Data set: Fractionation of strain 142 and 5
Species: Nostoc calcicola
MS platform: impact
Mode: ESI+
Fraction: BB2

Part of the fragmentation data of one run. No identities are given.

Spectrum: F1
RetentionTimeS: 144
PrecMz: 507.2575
peak_mz: [507.2586,415.2096,346.2061,345.2046]
h: [1.000,0.055,0.061,0.751]

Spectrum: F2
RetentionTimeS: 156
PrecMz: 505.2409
peak_mz: [505.2434,345.2022,344.1912,343.1883,248.0383]
h: [0.756,0.140,0.233,1.000,0.044]

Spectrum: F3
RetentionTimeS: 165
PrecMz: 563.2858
peak_mz: [563.2850,561.2675,547.3326,402.2338,401.2319,401.1990,399.2156,177.1124,133.0894]
h: [1.000,0.066,0.050,0.093,0.403,0.086,0.058,0.101,0.163]

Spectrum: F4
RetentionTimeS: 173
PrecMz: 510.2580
peak_mz: [491.2600,434.1845,432.2011,349.2036,348.2051,286.1671,229.1416,213.1242]
h: [0.064,0.106,0.068,0.132,1.000,0.054,0.069,0.074]

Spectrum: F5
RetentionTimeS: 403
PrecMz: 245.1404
peak_mz: [186.9296,185.0083,168.9181,167.9564,166.9970,166.9250,153.8954,125.0960,123.0069]
h: [0.119,0.068,1.000,0.054,0.197,0.090,0.214,0.049,0.129]

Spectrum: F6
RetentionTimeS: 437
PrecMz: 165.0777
peak_mz: [153.9607,150.9509,149.9445,134.9575,134.9204,132.9626,132.9404,123.9927,123.0034,120.0788,116.9090,115.9864,114.9872,113.9885,106.9763,105.9822,102.9298,101.9238]
h: [0.064,0.136,0.209,1.000,0.354,0.129,0.058,0.100,0.080,0.061,0.101,0.062,0.249,0.043,0.061,0.294,0.054,0.060]

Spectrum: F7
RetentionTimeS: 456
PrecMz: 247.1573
peak_mz: [209.9462,186.9306,170.9161,169.9203,168.9192,166.9970,153.8962]
h: [0.055,0.230,0.311,0.062,1.000,0.041,0.212]

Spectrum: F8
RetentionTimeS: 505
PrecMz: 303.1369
peak_mz: [285.1235,258.1150,257.1334,233.1166,225.9449,225.0145,224.9461,224.9113,223.9459,179.9573,178.9489,174.9759,165.0081,163.9415,162.9463,161.9447,152.9503,151.9593,150.9545,147.9256,146.9972,134.9565,134.9213,133.9493,118.9253,117.9184,116.9112,101.9224]
h: [0.101,0.044,0.076,0.033,0.075,0.039,0.052,0.082,1.000,0.071,0.131,0.031,0.036,0.038,0.049,0.419,0.032,0.036,0.034,0.030,0.098,0.049,0.078,0.165,0.066,0.033,0.069,0.041]

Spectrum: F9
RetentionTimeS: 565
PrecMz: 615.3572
peak_mz: [615.3546,523.3000,454.3041,453.3013,451.2870]
h: [1.000,0.042,0.093,0.510,0.050]

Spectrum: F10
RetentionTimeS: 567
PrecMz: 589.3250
peak_mz: [589.3268,587.3072,410.2946]
h: [1.000,0.236,0.073]

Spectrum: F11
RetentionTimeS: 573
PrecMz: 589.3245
peak_mz: [589.3249,587.3083,428.3095,410.2906]
h: [1.000,0.181,0.044,0.076]

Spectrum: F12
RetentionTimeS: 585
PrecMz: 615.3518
peak_mz: [615.3528,454.3020,453.3003]
h: [1.000,0.101,0.401]

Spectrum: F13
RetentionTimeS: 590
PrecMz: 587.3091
peak_mz: [587.3104,585.2913,410.2951]
h: [1.000,0.230,0.036]

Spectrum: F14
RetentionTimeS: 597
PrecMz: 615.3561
peak_mz: [615.3548,523.3058,454.3042,453.2997]
h: [1.000,0.025,0.112,0.354]

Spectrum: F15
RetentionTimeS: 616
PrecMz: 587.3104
peak_mz: [587.3100,585.2961,487.2173]
h: [1.000,0.066,0.012]

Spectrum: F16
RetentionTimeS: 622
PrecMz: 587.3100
peak_mz: [587.3095,585.2925,457.2114,410.2879]
h: [1.000,0.034,0.007,0.007]

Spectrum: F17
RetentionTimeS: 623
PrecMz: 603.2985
peak_mz: [603.2948,601.2966,431.1945,417.1754,349.1475]
h: [1.000,0.077,0.053,0.112,0.085]

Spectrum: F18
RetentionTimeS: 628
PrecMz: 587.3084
peak_mz: [587.3101,585.2951,461.2127,457.2106,410.2926]
h: [1.000,0.102,0.013,0.019,0.016]

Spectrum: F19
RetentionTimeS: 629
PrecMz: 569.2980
peak_mz: [569.2996,567.2892]
h: [1.000,0.040]

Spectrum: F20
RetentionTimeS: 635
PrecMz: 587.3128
peak_mz: [587.3090,585.2907,410.2897]
h: [1.000,0.175,0.024]

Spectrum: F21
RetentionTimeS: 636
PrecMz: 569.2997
peak_mz: [569.3016,567.2814]
h: [1.000,0.041]

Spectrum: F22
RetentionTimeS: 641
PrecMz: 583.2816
peak_mz: [583.2781,229.1486]
h: [1.000,0.044]

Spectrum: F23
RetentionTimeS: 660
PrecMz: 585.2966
peak_mz: [585.2914,583.2814,229.1463]
h: [1.000,0.158,0.044]

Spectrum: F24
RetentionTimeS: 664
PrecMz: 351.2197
peak_mz: [351.2175,349.1908,273.9279,255.9187,245.9342,228.9285,227.9258]
h: [1.000,0.030,0.111,0.165,0.041,0.108,0.057]

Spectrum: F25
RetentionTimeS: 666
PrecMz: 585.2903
peak_mz: [585.2949,583.2791]
h: [1.000,0.127]

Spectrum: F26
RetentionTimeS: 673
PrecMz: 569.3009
peak_mz: [569.2985,567.2812]
h: [1.000,0.075]

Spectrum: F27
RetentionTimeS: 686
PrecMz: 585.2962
peak_mz: [585.2911,583.2692,513.2325]
h: [1.000,0.078,0.037]

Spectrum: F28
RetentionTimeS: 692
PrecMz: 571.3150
peak_mz: [571.3145,569.2980,461.2097]
h: [1.000,0.178,0.012]

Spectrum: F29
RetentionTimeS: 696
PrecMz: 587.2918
peak_mz: [585.2893,569.2966,410.2931,331.1057]
h: [1.000,0.117,0.120,0.129]

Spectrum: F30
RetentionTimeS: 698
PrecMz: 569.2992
peak_mz: [569.2993,567.2770,457.2103,443.1880]
h: [1.000,0.015,0.008,0.007]

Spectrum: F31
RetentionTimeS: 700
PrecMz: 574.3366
peak_mz: [574.3315,572.3202,571.3152,293.2138]
h: [0.283,1.000,0.046,0.037]

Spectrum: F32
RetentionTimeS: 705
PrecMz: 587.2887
peak_mz: [587.2935,585.2910,499.2245,443.1974,410.2981]
h: [1.000,0.291,0.038,0.045,0.037]

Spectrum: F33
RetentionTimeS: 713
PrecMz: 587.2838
peak_mz: [587.2914,585.2948,572.3380,410.2912]
h: [1.000,0.695,0.037,0.057]

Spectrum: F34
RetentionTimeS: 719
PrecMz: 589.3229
peak_mz: [589.3246,587.2911,572.3478,428.3088,410.2983,368.2868]
h: [1.000,0.360,0.046,0.059,0.135,0.033]

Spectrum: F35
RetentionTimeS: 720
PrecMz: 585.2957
peak_mz: [585.2960,583.2763,511.2239,229.1456,157.0472]
h: [1.000,0.074,0.055,0.056,0.062]

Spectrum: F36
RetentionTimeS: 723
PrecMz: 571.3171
peak_mz: [571.3157,569.2955,471.2250]
h: [1.000,0.015,0.006]

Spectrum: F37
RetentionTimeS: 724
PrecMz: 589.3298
peak_mz: [589.3249,587.2893,572.3458,480.3017,428.3044,411.3003,410.2957,392.2815,351.2574]
h: [1.000,0.237,0.042,0.019,0.060,0.022,0.143,0.023,0.024]

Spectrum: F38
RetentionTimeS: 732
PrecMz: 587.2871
peak_mz: [587.2890,585.2939,572.3564,498.2105,497.2054,410.2977]
h: [1.000,0.394,0.035,0.038,0.030,0.040]

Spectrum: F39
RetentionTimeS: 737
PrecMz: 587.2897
peak_mz: [587.2928,585.2973,572.3495,499.2207,498.2164,497.2022,443.1969,428.3061,410.2904,331.1013,229.1423,185.0447,184.0344]
h: [1.000,0.214,0.026,0.032,0.019,0.044,0.027,0.031,0.081,0.054,0.019,0.028,0.040]

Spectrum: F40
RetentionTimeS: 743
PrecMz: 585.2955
peak_mz: [585.2950,583.2895,568.3004,499.2209,498.2088,497.2056,443.1915,431.1966,401.1769,331.1024,318.0988,185.0461,184.0353]
h: [1.000,0.068,0.030,0.167,0.090,0.428,0.093,0.025,0.030,0.076,0.044,0.043,0.042]
